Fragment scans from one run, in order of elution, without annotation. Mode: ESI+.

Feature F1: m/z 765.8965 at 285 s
++++, above 50% of base peak: m/z 233.095	243.078	358.107	376.119
+++, 15-50%: m/z 70.060	86.091	102.050	120.079	129.099	155.079	159.088	167.080	185.091	215.083	245.076	261.091	268.158	270.106	288.122	330.108	359.109	383.197	401.148	429.142	447.156	488.321	492.296	492.802	496.286	530.193	541.235	548.202	601.404	654.323	655.337	716.428

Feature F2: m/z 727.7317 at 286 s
++++, above 50% of base peak: m/z 187.143
+++, 15-50%: m/z 86.092	120.076	129.100	136.073	215.140	230.078	377.148
++, 4-15%: m/z 70.059	84.076	101.067	110.065	159.089	173.053	183.111	188.146	197.128	200.136	229.114	233.133	233.162	243.138	262.122	265.119	293.113	325.191	330.161	349.153	371.196	389.214	426.196	436.774	484.322	490.234	612.417	658.401

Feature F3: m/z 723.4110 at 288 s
++++, above 50% of base peak: m/z 86.092	187.143
+++, 15-50%: m/z 70.060	84.040	120.078	129.098	136.074	184.105	212.103	215.138	230.075	325.190	377.146
++, 4-15%: m/z 74.055	84.075	101.067	110.067	118.080	121.080	143.117	155.079	167.079	200.100	226.120	229.156	262.117	280.167	293.120	297.192	299.173	326.196	375.169	490.228	556.787	557.293	644.263

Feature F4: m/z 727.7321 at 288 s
++++, above 50% of base peak: m/z 187.144
+++, 15-50%: m/z 86.092	120.078	129.098	136.073	212.104	215.138	230.078	349.151	377.148
++, 4-15%: m/z 70.061	74.055	84.040	84.077	101.068	102.049	121.082	143.115	169.131	173.056	185.125	188.145	229.158	249.156	262.120	292.170	325.186	350.153	375.171	376.172	436.770	484.325	506.263	548.277	570.368	644.265

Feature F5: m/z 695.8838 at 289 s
++++, above 50% of base peak: m/z 129.099	240.098	258.109	357.177
+++, 15-50%: m/z 72.076	84.076	86.092	106.061	114.051	120.077	183.075	242.187	260.085	331.164	359.159	393.251	428.217
++, 4-15%: m/z 70.060	110.068	143.115	159.089	201.085	215.138	216.136	230.076	244.128	258.141	259.112	315.165	329.186	333.090	360.166	430.193	431.200	501.270	529.259

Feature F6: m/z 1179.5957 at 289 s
++++, above 50% of base peak: m/z 880.413	1179.596
+++, 15-50%: m/z 356.149	503.217	525.273	650.249	655.327	737.283	749.321	802.400	881.414	949.427	950.430	967.450	1048.500	1049.500
++, 4-15%: m/z 295.110	378.206	394.177	406.150	424.153	443.182	475.215	526.288	590.246	637.317	656.332	750.313	803.392	836.348	882.425	951.435	968.444	1050.508	1115.596	1161.575

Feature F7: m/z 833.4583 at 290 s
++++, above 50% of base peak: m/z 215.139
+++, 15-50%: m/z 70.061	86.092	129.099	159.089	169.097	173.092	201.085	238.120	256.130	298.155	315.177	351.201	369.213	486.258	527.309	555.296	614.352	683.393	800.426
++, 4-15%: m/z 72.075	84.075	102.053	136.073	141.099	254.115	272.126	288.121	300.164	302.171	341.219	357.143	529.297	584.820	585.333	665.366

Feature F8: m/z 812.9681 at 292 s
++++, above 50% of base peak: m/z 86.092	342.202
+++, 15-50%: m/z 120.077	129.099	132.100	143.115	171.110	189.123	229.119	242.186	246.146	359.230	455.290	571.248	656.338
++, 4-15%: m/z 101.067	187.142	199.181	201.122	228.134	269.121	296.198	314.202	341.216	343.207	360.238	456.293	472.321	553.254	577.309	583.379	588.283	619.860	684.336	685.341	797.421

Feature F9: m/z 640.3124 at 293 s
++++, above 50% of base peak: m/z 86.092
+++, 15-50%: m/z 129.100	201.122	204.134	229.117
++, 4-15%: m/z 70.059	84.040	84.076	87.095	102.050	110.066	120.076	136.075	139.085	143.079	143.117	147.112	155.079	159.077	171.111	187.106	187.143	191.085	199.181	200.141	215.136	228.135	242.184	313.228	317.222	341.220	342.200	352.162	487.327	544.347	566.286

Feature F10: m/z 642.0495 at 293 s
++++, above 50% of base peak: m/z 86.092
+++, 15-50%: m/z 129.099	201.121	204.133	229.118	544.348
++, 4-15%: m/z 70.061	72.075	84.080	102.053	110.067	120.075	132.098	143.078	143.114	171.109	173.089	173.125	183.110	199.179	200.141	227.171	228.130	242.185	253.093	269.126	296.196	313.221	317.217	341.220	342.203	343.199	352.163	487.323	545.352	566.294

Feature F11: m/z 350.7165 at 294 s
++++, above 50% of base peak: m/z 86.092	201.122
+++, 15-50%: m/z 84.039	229.117
++, 4-15%: m/z 72.076	85.042	87.096	101.067	118.082	131.116	138.091	141.100	156.099	183.113	197.127	202.125	242.148	342.205

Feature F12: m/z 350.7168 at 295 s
++++, above 50% of base peak: m/z 86.092	201.123
+++, 15-50%: m/z 84.039	229.118
++, 4-15%: m/z 72.076	88.033	101.068	118.082	131.116	141.101	156.101	183.114	197.123	202.124	208.096	214.154	230.120	231.170	242.150	279.170

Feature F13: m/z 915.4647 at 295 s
++++, above 50% of base peak: m/z 120.078	430.148	543.231
+++, 15-50%: m/z 86.093	172.057	196.108	212.102	229.152	245.139	259.098	260.095	301.108	385.183	402.153	431.154	432.170	515.237	614.270	615.269	615.313	616.269	677.987	685.319	789.978

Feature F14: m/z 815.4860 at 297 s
++++, above 50% of base peak: m/z 200.138	228.135
+++, 15-50%: m/z 86.093	120.078	136.074	231.098	263.142	326.173	331.162	341.219	344.182	416.247	426.240	442.267	444.247	529.336	553.301	571.308
++, 4-15%: m/z 129.101	159.090	201.123	202.085	214.087	215.144	229.135	232.091	245.187	303.172	313.151	399.232	424.253	457.270	554.302	557.321	558.336	684.405

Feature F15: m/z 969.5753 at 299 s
++++, above 50% of base peak: m/z 501.184	547.287	572.221
+++, 15-50%: m/z 169.095	169.132	197.128	227.175	316.167	324.230	388.099	430.211	473.189	548.292	573.223	643.258	743.409
++, 4-15%: m/z 70.059	86.092	120.077	141.101	199.180	231.060	232.126	262.118	273.068	288.168	317.170	365.220	379.199	389.107	431.195	502.191	530.267	549.294	744.407	756.336

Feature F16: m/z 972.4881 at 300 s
++++, above 50% of base peak: m/z 388.100	501.183	572.220	643.257
+++, 15-50%: m/z 473.190	502.187	573.223	644.262
++, 4-15%: m/z 86.092	129.098	158.042	185.127	197.129	217.154	227.175	231.061	256.166	273.072	389.103	455.173	474.192	483.178	503.189	547.289	548.289	574.226	743.408	756.340	757.337	855.409

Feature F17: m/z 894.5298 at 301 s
++++, above 50% of base peak: m/z 229.155
+++, 15-50%: m/z 286.139	638.392
++, 4-15%: m/z 70.060	86.091	120.078	129.100	136.073	155.077	173.101	183.149	211.144	229.118	230.158	240.175	268.167	343.160	354.201	371.229	383.196	399.230	410.291	428.249	439.261	439.293	467.286	496.282	524.312	525.316	535.290	553.302	639.399	648.375	666.385	667.385	894.520

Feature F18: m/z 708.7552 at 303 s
++++, above 50% of base peak: m/z 86.092	129.099
+++, 15-50%: m/z 186.122	201.123	228.134	229.119	342.204	404.252
++, 4-15%: m/z 84.077	87.096	120.062	130.102	143.115	171.111	183.111	199.178	200.139	219.134	242.186	267.184	269.124	285.196	299.207	313.224	341.220	343.208	352.163	370.172	398.241	398.277	405.255	455.292	517.335	571.246	625.406	684.333

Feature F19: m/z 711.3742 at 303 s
++++, above 50% of base peak: m/z 86.092	129.099	186.123	342.204
+++, 15-50%: m/z 201.124	228.135	229.119	242.187	285.193	299.208	313.224	341.220	398.278	404.253	625.404
++, 4-15%: m/z 84.076	130.103	143.114	171.111	199.179	200.141	219.133	267.183	269.125	285.158	343.208	347.230	370.246	398.242	455.288	517.334	553.240	571.246	656.340	684.335	687.442

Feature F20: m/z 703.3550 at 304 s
++++, above 50% of base peak: m/z 86.092	129.100
+++, 15-50%: m/z 186.121	201.123	228.134	229.118	313.222	341.219	342.204	404.250
++, 4-15%: m/z 84.075	130.104	143.115	159.110	171.112	199.180	200.137	242.187	267.184	269.127	285.157	285.192	299.207	314.212	347.232	370.176	370.247	398.238	398.274	455.288	498.266	517.338	571.247	625.401	656.336	699.344

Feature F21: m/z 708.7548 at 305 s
++++, above 50% of base peak: m/z 86.092	129.100
+++, 15-50%: m/z 186.123	201.123	228.134	229.118	342.204	404.251
++, 4-15%: m/z 84.076	87.094	120.062	143.115	171.111	183.111	199.179	200.139	242.185	269.127	285.158	285.193	299.207	313.223	341.219	343.210	347.229	352.164	370.175	370.248	398.241	398.278	455.285	517.334	571.249	625.408	656.336	684.333

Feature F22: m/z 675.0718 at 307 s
++++, above 50% of base peak: m/z 86.092	129.100
+++, 15-50%: m/z 186.123	201.122	228.134	229.118	246.181	303.203	342.203	643.412
++, 4-15%: m/z 84.076	87.094	130.104	143.116	171.111	183.112	199.182	200.138	212.101	227.176	242.187	269.125	285.156	296.194	299.209	313.224	341.221	352.163	370.173	370.246	416.287	455.283	553.236	571.245	644.415	656.336

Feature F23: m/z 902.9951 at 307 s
++++, above 50% of base peak: m/z 213.159	342.203
+++, 15-50%: m/z 185.164	243.132	343.207	441.270
++, 4-15%: m/z 72.077	86.092	102.051	120.076	183.111	186.167	201.123	211.145	214.164	229.118	247.143	315.209	344.211	346.215	376.187	401.168	413.279	442.277	444.253	472.200	477.273	489.275	560.346	588.339	609.327	609.829	610.335	682.858	683.357	817.490

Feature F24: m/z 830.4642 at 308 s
++++, above 50% of base peak: m/z 279.134
+++, 15-50%: m/z 86.090	197.127	225.122	243.134	356.218	453.277	475.252
++, 4-15%: m/z 110.067	120.077	129.100	159.090	201.121	209.082	217.134	224.122	226.128	226.158	227.103	261.164	280.141	328.147	328.221	395.213	713.770

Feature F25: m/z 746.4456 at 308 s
++++, above 50% of base peak: m/z 86.091	104.049	120.077	246.092	333.123
+++, 15-50%: m/z 70.060	129.099	155.079	159.112	187.107	201.068	202.081	207.112	219.149	229.064	230.075	235.109	246.182	247.095	288.203	298.085	315.112	316.104	329.147	417.161	435.171	479.228	564.321	565.319	581.341	598.355	609.337	677.397	678.400
++, 4-15%: m/z 175.116	496.249

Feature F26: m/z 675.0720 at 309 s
++++, above 50% of base peak: m/z 86.092	129.100
+++, 15-50%: m/z 186.122	201.123	228.134	229.118	303.204	341.217	342.200	643.416
++, 4-15%: m/z 84.077	87.097	120.080	130.101	136.072	145.059	155.080	171.111	229.156	230.117	242.188	246.179	269.124	285.153	296.195	297.193	299.202	313.223	343.207	370.177	370.250	398.238	416.288	455.294	553.233	571.244

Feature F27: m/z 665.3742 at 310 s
++++, above 50% of base peak: m/z 173.126
+++, 15-50%: m/z 86.092	136.073	169.097	201.123	428.289
++, 4-15%: m/z 70.061	84.077	120.078	128.104	129.100	130.083	137.074	141.101	147.111	159.088	174.131	233.132	255.111	260.197	263.102	282.176	288.157	331.233	332.159	368.197	429.292	455.228	591.349	592.352

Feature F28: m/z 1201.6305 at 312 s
++++, above 50% of base peak: m/z 571.273	640.294	658.305	753.379	754.376	771.388	884.468
+++, 15-50%: m/z 200.139	228.134	343.162	344.171	428.254	429.234	456.247	526.260	544.263	572.275	623.270	639.341	641.289	657.346	659.312	725.383	736.351	743.395	744.403	755.378	772.389	867.458	885.474	938.474	955.511	956.513	1084.543	1085.554	1201.630

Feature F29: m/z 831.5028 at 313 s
++++, above 50% of base peak: m/z 215.138	260.106	328.222	373.192
+++, 15-50%: m/z 86.092	187.143	217.139	242.152	329.225	355.231	373.245	459.265	587.328	700.408
++, 4-15%: m/z 70.060	84.041	101.067	104.049	129.098	132.101	149.070	197.129	214.157	216.140	245.131	262.155	310.214	356.224	374.198	441.254	456.281	474.238	486.265	504.286	569.310	588.327

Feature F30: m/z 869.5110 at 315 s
++++, above 50% of base peak: m/z 86.092	342.205
+++, 15-50%: m/z 129.099	143.115	171.111	228.134	229.118	242.185	245.187	313.223	341.219	343.210	455.290
++, 4-15%: m/z 132.098	200.137	202.081	215.139	269.127	297.182	315.169	359.231	410.277	427.274	456.280	472.316	577.315	583.389	619.861	620.367	656.332	684.335	690.889	699.355	718.913	797.419	812.428

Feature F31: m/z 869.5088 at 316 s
++++, above 50% of base peak: m/z 86.092
+++, 15-50%: m/z 129.099	171.112	228.135	229.118	245.185	342.203
++, 4-15%: m/z 70.060	84.076	120.079	132.098	143.116	199.181	200.142	201.118	242.188	296.199	313.225	315.172	340.191	341.219	343.207	352.163	359.238	427.296	455.287	553.233	571.260	577.809	619.846	620.354	656.340	684.334	769.423	797.414	812.430

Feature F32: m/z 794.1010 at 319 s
++++, above 50% of base peak: m/z 86.092	136.072	169.095	173.128	533.293
+++, 15-50%: m/z 84.075	129.098	141.098	201.123	242.187	282.180	301.152	332.161	407.736	408.241	410.273	534.293	646.370	717.420
++, 4-15%: m/z 70.059	120.078	137.078	215.139	243.135	261.123	263.103	288.157	328.192	384.189	467.296	516.280	582.323	588.800	661.328	714.375	718.420

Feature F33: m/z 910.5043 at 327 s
++++, above 50% of base peak: m/z 169.132	229.155	486.237
+++, 15-50%: m/z 230.156	316.131	373.151	425.274	458.242	487.238
++, 4-15%: m/z 70.060	86.092	155.082	170.138	183.149	197.126	212.107	229.117	243.170	259.109	288.129	345.158	374.155	459.242	583.283	682.353

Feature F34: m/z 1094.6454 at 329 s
++++, above 50% of base peak: m/z 229.154
+++, 15-50%: m/z 439.293	496.314	656.362	866.499	1094.643
++, 4-15%: m/z 201.124	230.158	268.166	269.184	410.278	438.272	440.294	468.248	486.255	497.315	525.266	525.301	543.281	553.298	554.317	571.343	581.333	599.341	600.343	609.398	638.353	657.370	666.419	735.400	753.417	838.504	848.488	867.500	868.506	1076.636

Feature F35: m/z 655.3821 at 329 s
++++, above 50% of base peak: m/z 246.090	359.175
+++, 15-50%: m/z 86.091	167.081	200.137	212.102	247.092	280.165	325.187	442.267	472.259
++, 4-15%: m/z 70.060	104.050	184.107	185.090	201.067	213.104	218.095	227.176	228.134	229.064	231.170	248.093	298.174	326.185	341.219	345.158	360.181	361.175	379.234	425.241	427.236	440.290	443.269	444.267	571.330

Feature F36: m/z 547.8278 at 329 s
++++, above 50% of base peak: m/z 229.154
+++, 15-50%: m/z 70.060	86.091	173.127	201.122	230.156
++, 4-15%: m/z 87.096	136.072	143.115	155.081	183.113	183.145	241.190	258.146	263.126	268.165	269.185	286.134	338.137	343.161	354.189	355.164	430.197	468.248	499.255	508.263

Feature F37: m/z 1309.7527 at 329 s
++++, above 50% of base peak: m/z 739.438
+++, 15-50%: m/z 442.268	472.262	571.326	740.438	868.493	1309.749
++, 4-15%: m/z 246.089	325.187	359.173	440.287	443.266	444.261	458.246	473.267	543.329	554.300	555.351	572.330	573.335	622.355	721.423	741.436	850.486	851.477	852.477	869.487	870.500

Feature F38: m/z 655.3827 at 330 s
++++, above 50% of base peak: m/z 212.103	246.090	359.175
+++, 15-50%: m/z 86.092	104.049	167.081	200.138	247.095	280.167	298.173	325.191	360.182	442.269	472.259
++, 4-15%: m/z 70.060	120.078	129.100	183.111	184.109	185.091	185.161	201.067	218.095	228.134	229.068	231.170	314.153	326.188	341.218	345.169	379.238	425.235	440.286	444.268	455.235	492.247

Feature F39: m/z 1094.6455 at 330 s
++++, above 50% of base peak: m/z 229.154
+++, 15-50%: m/z 439.289	468.245	486.255	496.317	571.349	599.348	656.364	838.504	866.502	867.501	1094.645
++, 4-15%: m/z 201.125	204.087	211.144	230.154	268.164	269.189	354.204	355.158	438.274	440.298	458.253	497.310	581.325	609.400	610.397	638.348	657.372	666.414	667.400	735.406	753.423	820.494	848.483	849.494

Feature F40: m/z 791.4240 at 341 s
++++, above 50% of base peak: m/z 129.099	670.370	670.872
+++, 15-50%: m/z 84.076	86.092	120.076	136.073	203.103	221.113	253.166	498.304	505.792	671.376	751.903	752.402
++, 4-15%: m/z 74.055	102.049	104.049	115.083	137.078	213.086	217.137	260.145	368.194	469.798	481.275	499.317	506.292	611.377	634.366	634.877	635.378	664.047	671.876	752.898	756.457

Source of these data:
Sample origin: Homo sapiens
Mass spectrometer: maXis
Preparation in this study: Sputum extracted with ethyl acetate then methanol, diluted in methanol with ampicillin internal standard; Bruker maXis Impact II LC-MS/MS, Kinetex C18 UPLC column, 14 min water-acetonitrile gradient.
Run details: method: Bruker maXis Impact II, C18 reversed-phase LC-MS/MS; extract: ethyl acetate and methanol; clinical group: cystic fibrosis; material: sputum
Study: Longitudinal CF Sputum Samples
Keywords: Cystic Fibrosis
Accession: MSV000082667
